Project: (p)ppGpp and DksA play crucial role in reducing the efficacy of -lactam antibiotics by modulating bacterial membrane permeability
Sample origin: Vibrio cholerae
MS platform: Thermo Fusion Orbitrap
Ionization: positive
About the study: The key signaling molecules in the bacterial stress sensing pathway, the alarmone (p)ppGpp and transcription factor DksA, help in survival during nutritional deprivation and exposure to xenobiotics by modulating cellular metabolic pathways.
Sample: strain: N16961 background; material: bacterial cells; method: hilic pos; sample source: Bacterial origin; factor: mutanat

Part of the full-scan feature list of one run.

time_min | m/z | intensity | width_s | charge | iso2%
4.20 | 292.1292 | 8.6e3 | 11 | - | -
4.20 | 242.0771 | 7.9e3 | 16 | - | -
4.20 | 334.3034 | 7.8e3 | 165 | - | -
4.20 | 331.1978 | 7.1e3 | 9 | - | -
4.20 | 95.0241 | 6.3e3 | 66 | - | -
4.20 | 306.2428 | 6.1e3 | 96 | - | -
4.20 | 924.3577 | 6.1e3 | 35 | - | -
4.20 | 886.4937 | 5.8e3 | 37 | - | -
4.20 | 448.5881 | 5.5e3 | 39 | - | -
4.20 | 830.6574 | 5.0e3 | 23 | - | -
4.20 | 831.6192 | 4.6e3 | 30 | - | -
4.23 | 484.2542 | 4.0e4 | 117 | - | -
4.23 | 859.5727 | 1.9e4 | 43 | - | -
4.23 | 359.2290 | 1.8e4 | 18 | - | -
4.23 | 866.5254 | 1.5e4 | 34 | - | -
4.23 | 309.2272 | 9.8e3 | 88 | - | -
4.23 | 368.2415 | 9.2e3 | 73 | - | -
4.23 | 758.2218 | 9.0e3 | 106 | 1 | 50
4.23 | 883.4602 | 7.7e3 | 35 | - | -
4.23 | 328.2232 | 7.5e3 | 12 | - | -
4.23 | 786.8019 | 6.7e3 | 34 | - | -
4.23 | 251.2047 | 6.7e3 | 180 | - | -
4.23 | 855.5788 | 6.4e3 | 35 | - | -
4.23 | 298.7256 | 5.9e3 | 41 | - | -
4.23 | 309.2466 | 5.8e3 | 85 | - | -
4.23 | 899.4343 | 5.7e3 | 35 | - | -
4.23 | 293.1748 | 5.3e3 | 46 | - | -
4.23 | 273.8031 | 5.2e3 | 23 | - | -
4.23 | 911.3425 | 5.1e3 | 18 | - | -
4.26 | 487.2876 | 3.1e4 | 14 | 1 | -
4.26 | 680.4803 | 2.8e4 | 110 | - | -
4.26 | 663.4539 | 1.6e4 | 80 | - | -
4.26 | 269.0995 | 1.0e4 | 18 | - | -
4.26 | 610.1844 | 9.9e3 | 151 | 1 | -
4.26 | 878.5049 | 8.8e3 | 43 | - | -
4.26 | 170.8544 | 8.5e3 | 64 | - | -
4.26 | 906.3868 | 7.0e3 | 37 | - | -
4.26 | 890.4127 | 6.5e3 | 25 | - | -
4.26 | 151.0965 | 6.4e3 | 48 | - | -
4.26 | 288.1919 | 6.0e3 | 23 | - | -
